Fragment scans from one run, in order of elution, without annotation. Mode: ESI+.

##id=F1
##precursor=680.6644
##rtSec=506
[59.0633, 16%]
[264.2662, 1%]
[295.2274, 1%]
[369.3499, 3%]
[381.2997, 4%]
[383.3161, 7%]
[407.3147, 4%]
[409.3344, 1%]
[435.3467, 2%]
[463.3772, 2%]
[495.2668, 2%]
[519.4429, 1%]
[547.4713, 2%]
[551.3228, 3%]
[563.5943, 1%]
[575.5015, 5%]
[580.6009, 1%]
[581.6027, 3%]
[603.5517, 1%]
[604.6003, 4%]
[607.3843, 2%]
[622.6126, 1%]
[662.6451, 1%]
[663.4501, 11%]
[663.5651, 1%]
[678.4896, 1%]
[680.6635, 100%]
//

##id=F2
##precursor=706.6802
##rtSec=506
[59.0634, 11%]
[184.0744, 1%]
[264.2708, 1%]
[370.3517, 1%]
[591.5555, 1%]
[605.6032, 1%]
[629.5225, 1%]
[630.6161, 4%]
[648.6238, 1%]
[671.5761, 1%]
[689.5980, 1%]
[706.6796, 100%]
//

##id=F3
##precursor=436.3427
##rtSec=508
[71.0872, 6%]
[100.1135, 8%]
[113.1351, 4%]
[149.0228, 84%]
[167.0342, 12%]
[261.1462, 12%]
[279.1493, 4%]
[279.1646, 8%]
[349.1819, 5%]
[391.2835, 82%]
[419.3124, 5%]
[419.3349, 4%]
[436.3396, 100%]
//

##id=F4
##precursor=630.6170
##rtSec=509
[100.1125, 1%]
[250.2531, 2%]
[252.2673, 2%]
[262.2529, 15%]
[264.2673, 21%]
[280.2626, 2%]
[282.2796, 3%]
[600.5942, 2%]
[612.6046, 8%]
[630.6147, 100%]
//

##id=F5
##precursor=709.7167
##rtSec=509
[59.0640, 3%]
[88.1129, 20%]
[236.2368, 6%]
[254.2514, 1%]
[264.2726, 2%]
[552.3288, 2%]
[594.5319, 2%]
[604.5895, 9%]
[604.6083, 15%]
[608.3876, 2%]
[610.6161, 5%]
[622.5995, 6%]
[622.6234, 11%]
[649.5180, 1%]
[664.4632, 3%]
[664.6552, 1%]
[709.7148, 100%]
//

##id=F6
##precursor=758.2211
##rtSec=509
[147.0656, 4%]
[207.0316, 3%]
[221.0842, 7%]
[266.9991, 2%]
[281.0509, 31%]
[295.1023, 2%]
[326.9661, 3%]
[341.0174, 15%]
[355.0698, 11%]
[415.0358, 12%]
[429.0876, 18%]
[503.1061, 27%]
[758.2180, 100%]
//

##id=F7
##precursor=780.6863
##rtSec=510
[100.1127, 11%]
[369.3505, 1%]
[475.3342, 1%]
[597.4857, 1%]
[720.5775, 1%]
[721.4779, 2%]
[745.6262, 1%]
[763.6362, 1%]
[780.6840, 100%]
//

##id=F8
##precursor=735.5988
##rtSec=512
[88.1131, 34%]
[262.2529, 18%]
[278.2829, 17%]
[339.2908, 5%]
[600.6053, 7%]
[612.6038, 6%]
[618.6130, 65%]
[630.6144, 100%]
[636.6299, 24%]
[648.6271, 35%]
[735.5881, 57%]
//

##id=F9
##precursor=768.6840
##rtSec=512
[88.0758, 11%]
[88.1143, 59%]
[184.0716, 82%]
[282.2784, 26%]
[310.3085, 100%]
[341.3050, 7%]
[361.2767, 78%]
[369.3495, 8%]
[389.3003, 12%]
[389.3196, 9%]
[495.3979, 8%]
[523.4637, 8%]
[579.5189, 9%]
[579.5369, 10%]
[627.5266, 72%]
[627.5628, 5%]
[651.6407, 12%]
[668.6771, 5%]
[669.6708, 27%]
[686.6039, 23%]
[706.6017, 30%]
[708.5565, 7%]
[709.5098, 11%]
[750.5496, 10%]
[750.6887, 5%]
[751.5397, 13%]
//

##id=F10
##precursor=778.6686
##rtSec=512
[100.1132, 3%]
[221.0491, 10%]
[461.2968, 4%]
[473.3257, 14%]
[713.5731, 2%]
[725.5975, 4%]
[743.6180, 44%]
[761.6243, 6%]
[778.6611, 100%]
//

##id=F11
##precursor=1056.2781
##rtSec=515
[223.0641, 1%]
[266.9992, 1%]
[281.0505, 3%]
[297.0799, 1%]
[341.0198, 3%]
[355.0700, 12%]
[371.1011, 15%]
[415.0349, 1%]
[429.0854, 8%]
[445.1184, 10%]
[503.1061, 2%]
[519.1394, 2%]
[1056.2744, 100%]
//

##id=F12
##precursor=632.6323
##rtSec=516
[263.2575, 2%]
[264.2563, 1%]
[266.2831, 12%]
[268.2971, 2%]
[284.2948, 4%]
[286.3116, 1%]
[366.3617, 1%]
[614.6223, 20%]
[632.6302, 100%]
//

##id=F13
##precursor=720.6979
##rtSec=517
[59.0632, 7%]
[88.1155, 3%]
[184.0726, 4%]
[243.2094, 2%]
[317.2094, 6%]
[335.2222, 7%]
[369.3505, 52%]
[370.3534, 2%]
[579.5331, 36%]
[605.5474, 2%]
[619.6183, 11%]
[621.6392, 4%]
[703.5623, 16%]
[720.6953, 100%]
//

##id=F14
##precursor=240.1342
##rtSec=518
[84.0789, 4%]
[85.0396, 26%]
[127.0869, 51%]
[149.0219, 3%]
[153.1013, 3%]
[156.0546, 3%]
[156.0701, 2%]
[156.0824, 2%]
[157.9713, 2%]
[164.0768, 3%]
[179.9927, 2%]
[180.9822, 8%]
[195.1252, 4%]
[198.0919, 12%]
[198.1224, 10%]
[240.1342, 100%]
//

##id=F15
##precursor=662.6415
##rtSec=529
[262.2505, 9%]
[264.2717, 10%]
[278.2895, 2%]
[282.2795, 2%]
[445.3669, 3%]
[626.6254, 5%]
[644.6313, 54%]
[662.6367, 100%]
//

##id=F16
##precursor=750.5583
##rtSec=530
[264.2671, 16%]
[265.2712, 9%]
[615.6241, 9%]
[632.6323, 19%]
[633.6361, 100%]
[650.6449, 7%]
[651.6451, 33%]
[750.5505, 22%]
//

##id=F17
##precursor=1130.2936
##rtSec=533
[266.9985, 1%]
[281.0498, 2%]
[297.0824, 1%]
[341.0179, 3%]
[355.0695, 10%]
[371.1012, 16%]
[429.0886, 7%]
[445.1197, 11%]
[503.1094, 2%]
[519.1403, 2%]
[1130.2919, 100%]
//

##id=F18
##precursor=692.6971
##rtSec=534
[59.0626, 8%]
[100.1139, 2%]
[135.1155, 1%]
[184.0813, 2%]
[247.2453, 1%]
[307.2615, 5%]
[313.2549, 2%]
[339.2873, 7%]
[369.3391, 1%]
[369.3585, 4%]
[393.3369, 11%]
[393.3562, 2%]
[413.2716, 2%]
[561.5094, 1%]
[577.5012, 2%]
[577.5208, 9%]
[593.5856, 4%]
[593.6088, 4%]
[657.5834, 21%]
[657.6396, 3%]
[674.6279, 16%]
[674.6575, 3%]
[674.6768, 6%]
[675.6377, 9%]
[692.6993, 100%]
//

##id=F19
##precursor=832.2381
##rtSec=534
[147.0653, 2%]
[207.0318, 2%]
[221.0843, 10%]
[266.9995, 3%]
[281.0511, 18%]
[295.1032, 3%]
[341.0184, 7%]
[355.0697, 45%]
[400.9851, 2%]
[415.0374, 7%]
[429.0889, 11%]
[503.1075, 11%]
[577.1255, 5%]
[815.2131, 3%]
[832.2371, 100%]
//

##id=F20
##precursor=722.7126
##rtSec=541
[59.0625, 10%]
[88.1131, 1%]
[184.0728, 2%]
[263.2357, 1%]
[264.2704, 1%]
[369.3571, 4%]
[371.3599, 1%]
[423.3495, 2%]
[425.3633, 11%]
[449.3633, 6%]
[451.3740, 1%]
[452.2082, 1%]
[463.3770, 4%]
[477.3868, 2%]
[491.4109, 1%]
[505.4205, 1%]
[521.4607, 1%]
[547.4743, 2%]
[561.4803, 3%]
[575.5021, 8%]
[579.5376, 1%]
[581.5445, 1%]
[589.5272, 1%]
[603.5328, 1%]
[605.6504, 2%]
[607.5593, 3%]
[622.6528, 2%]
[623.6536, 10%]
[634.6429, 1%]
[635.6460, 2%]
[646.6556, 4%]
[664.6540, 1%]
[687.6159, 2%]
[704.6837, 3%]
[705.4944, 1%]
[722.7100, 100%]
//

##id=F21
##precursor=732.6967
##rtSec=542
[88.1136, 13%]
[183.2123, 1%]
[184.0735, 12%]
[193.0175, 1%]
[264.2657, 1%]
[309.1901, 1%]
[337.2710, 1%]
[369.3582, 1%]
[370.3550, 4%]
[371.3570, 1%]
[371.3745, 1%]
[383.3314, 6%]
[435.3859, 1%]
[463.3101, 2%]
[547.3348, 1%]
[547.3518, 1%]
[549.4705, 3%]
[645.5958, 1%]
[658.6492, 1%]
[672.5863, 1%]
[674.6116, 1%]
[674.6315, 2%]
[674.6620, 2%]
[690.6138, 1%]
[697.5799, 1%]
[697.6105, 3%]
[697.6753, 1%]
[714.5861, 1%]
[715.5410, 3%]
[715.5846, 5%]
[732.6948, 100%]
//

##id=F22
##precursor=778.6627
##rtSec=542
[100.1125, 3%]
[221.0478, 11%]
[461.2932, 4%]
[473.3298, 14%]
[577.5219, 2%]
[725.6082, 5%]
[743.6216, 49%]
[761.6089, 2%]
[761.6322, 4%]
[778.6631, 100%]
//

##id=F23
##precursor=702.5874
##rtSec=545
[135.1119, 8%]
[147.1167, 5%]
[184.0695, 6%]
[243.2098, 4%]
[317.1868, 5%]
[317.2114, 26%]
[333.2067, 19%]
[334.2120, 11%]
[367.3343, 5%]
[369.3491, 100%]
[370.3497, 12%]
[684.6527, 8%]
[685.5511, 57%]
[685.5874, 8%]
//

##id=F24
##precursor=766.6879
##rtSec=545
[74.0988, 1%]
[88.1139, 2%]
[100.1134, 13%]
[167.0699, 2%]
[184.0728, 2%]
[581.5336, 1%]
[648.6611, 1%]
[649.6669, 3%]
[667.6752, 6%]
[679.5656, 20%]
[766.6872, 100%]
//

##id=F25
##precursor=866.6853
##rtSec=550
[184.0710, 5%]
[209.0814, 2%]
[261.2287, 1%]
[263.2325, 1%]
[313.2733, 1%]
[549.4793, 11%]
[550.4897, 3%]
[551.4947, 4%]
[552.5088, 2%]
[553.5165, 3%]
[574.4850, 4%]
[575.5071, 3%]
[576.4876, 1%]
[576.5292, 1%]
[577.5093, 10%]
[579.5238, 1%]
[593.4934, 1%]
[593.5312, 3%]
[604.5508, 1%]
[605.5360, 1%]
[680.6311, 3%]
[762.5999, 7%]
[781.5344, 7%]
[781.5667, 1%]
[781.6123, 2%]
[806.5676, 2%]
[806.5809, 2%]
[806.5942, 2%]
[813.7115, 2%]
[831.6953, 2%]
[831.7363, 17%]
[849.5522, 5%]
[849.5938, 3%]
[849.7302, 7%]
[849.7590, 7%]
[866.6920, 100%]
//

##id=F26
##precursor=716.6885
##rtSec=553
[59.0632, 19%]
[165.0918, 1%]
[356.9875, 1%]
[609.2534, 1%]
[716.6906, 100%]
//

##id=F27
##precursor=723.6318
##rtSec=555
[59.0642, 8%]
[88.1136, 18%]
[264.2677, 2%]
[268.2998, 2%]
[339.2845, 2%]
[369.3486, 1%]
[424.3436, 2%]
[424.3812, 2%]
[578.5367, 2%]
[608.5688, 2%]
[618.6486, 4%]
[636.6636, 25%]
[660.6651, 9%]
[663.4523, 5%]
[664.4722, 1%]
[678.6808, 4%]
[681.6258, 1%]
[688.6353, 6%]
[706.4887, 1%]
[706.6166, 1%]
[706.6438, 2%]
[723.6368, 100%]
//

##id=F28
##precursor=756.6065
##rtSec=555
[100.1110, 3%]
[184.0730, 4%]
[337.2412, 14%]
[369.3600, 1%]
[416.2999, 1%]
[636.5374, 1%]
[696.5811, 22%]
[756.6011, 100%]
//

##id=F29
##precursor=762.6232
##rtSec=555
[184.0732, 9%]
[261.2205, 4%]
[263.2360, 4%]
[463.3776, 52%]
[465.3940, 100%]
[467.4101, 35%]
[489.3915, 24%]
[491.4082, 29%]
[493.4193, 5%]
[517.4253, 44%]
[519.4418, 16%]
[545.4573, 51%]
[547.4709, 16%]
[573.4874, 30%]
[575.4997, 25%]
[601.5196, 48%]
[680.6190, 17%]
[727.6214, 6%]
[745.6309, 22%]
//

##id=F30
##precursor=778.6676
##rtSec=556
[100.1125, 3%]
[221.0465, 10%]
[461.2958, 3%]
[473.3281, 15%]
[661.6641, 11%]
[679.6770, 5%]
[713.5718, 2%]
[725.6146, 5%]
[743.6165, 52%]
[761.6273, 6%]
[778.6639, 100%]
//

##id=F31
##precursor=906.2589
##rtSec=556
[207.0319, 2%]
[221.0843, 6%]
[266.9985, 2%]
[281.0514, 8%]
[295.1030, 3%]
[341.0180, 10%]
[355.0700, 22%]
[400.9820, 1%]
[415.0359, 2%]
[429.0879, 31%]
[503.1053, 3%]
[889.2291, 2%]
[906.2545, 100%]
//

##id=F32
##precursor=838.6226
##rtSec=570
[184.0735, 8%]
[313.2744, 4%]
[339.2921, 4%]
[493.4264, 12%]
[517.4221, 7%]
[521.2516, 3%]
[523.4734, 6%]
[539.4059, 5%]
[543.4342, 3%]
[545.4478, 3%]
[547.4781, 3%]
[549.4858, 5%]
[551.5040, 12%]
[565.4133, 3%]
[565.4850, 18%]
[571.4724, 8%]
[575.5034, 5%]
[577.5219, 8%]
[593.5180, 3%]
[599.5060, 8%]
[599.5326, 3%]
[601.5123, 5%]
[623.5011, 3%]
[653.5471, 4%]
[761.5034, 45%]
[769.6385, 7%]
[773.5378, 31%]
[778.6113, 6%]
[779.5838, 5%]
[779.6153, 7%]
[780.5561, 4%]
[791.5510, 24%]
[821.6013, 5%]
[821.6702, 15%]
[836.0555, 3%]
[838.6309, 100%]
//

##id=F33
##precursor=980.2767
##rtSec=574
[147.0649, 1%]
[207.0316, 2%]
[221.0840, 5%]
[266.9989, 1%]
[281.0511, 12%]
[295.1026, 2%]
[341.0177, 6%]
[355.0698, 12%]
[369.1225, 2%]
[415.0370, 3%]
[429.0885, 19%]
[503.1071, 16%]
[963.2498, 3%]
[980.2739, 100%]
//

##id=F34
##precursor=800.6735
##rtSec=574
[161.1323, 3%]
[501.3937, 15%]
[527.4066, 23%]
[577.5165, 66%]
[800.6727, 100%]
//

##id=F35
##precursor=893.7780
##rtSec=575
[595.4666, 26%]
[596.4733, 49%]
[597.4864, 45%]
[598.4891, 100%]
[600.5018, 4%]
[828.6566, 4%]
[858.7048, 10%]
[876.7132, 68%]
//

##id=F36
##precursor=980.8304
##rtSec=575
[281.0510, 7%]
[291.2310, 8%]
[355.0676, 6%]
[429.0892, 7%]
[430.0887, 4%]
[503.1086, 6%]
[655.4944, 11%]
[963.7252, 100%]
//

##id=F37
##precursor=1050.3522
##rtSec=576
[88.0737, 14%]
[88.1133, 100%]
[100.1147, 23%]
[822.6721, 11%]
[937.5425, 35%]
//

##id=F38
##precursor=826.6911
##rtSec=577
[161.1306, 2%]
[525.3932, 6%]
[527.4080, 14%]
[529.4227, 6%]
[603.5329, 47%]
[808.5904, 2%]
[821.6588, 2%]
[826.6853, 100%]
//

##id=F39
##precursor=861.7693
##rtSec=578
[88.1137, 5%]
[549.4863, 58%]
[550.4896, 100%]
[576.5073, 6%]
[578.5204, 7%]
[844.7045, 27%]
//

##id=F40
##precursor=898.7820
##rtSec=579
[83.0876, 1%]
[100.1138, 12%]
[587.4988, 1%]
[589.5169, 1%]
[618.4566, 1%]
[620.4703, 1%]
[895.8895, 1%]
[898.7723, 100%]
//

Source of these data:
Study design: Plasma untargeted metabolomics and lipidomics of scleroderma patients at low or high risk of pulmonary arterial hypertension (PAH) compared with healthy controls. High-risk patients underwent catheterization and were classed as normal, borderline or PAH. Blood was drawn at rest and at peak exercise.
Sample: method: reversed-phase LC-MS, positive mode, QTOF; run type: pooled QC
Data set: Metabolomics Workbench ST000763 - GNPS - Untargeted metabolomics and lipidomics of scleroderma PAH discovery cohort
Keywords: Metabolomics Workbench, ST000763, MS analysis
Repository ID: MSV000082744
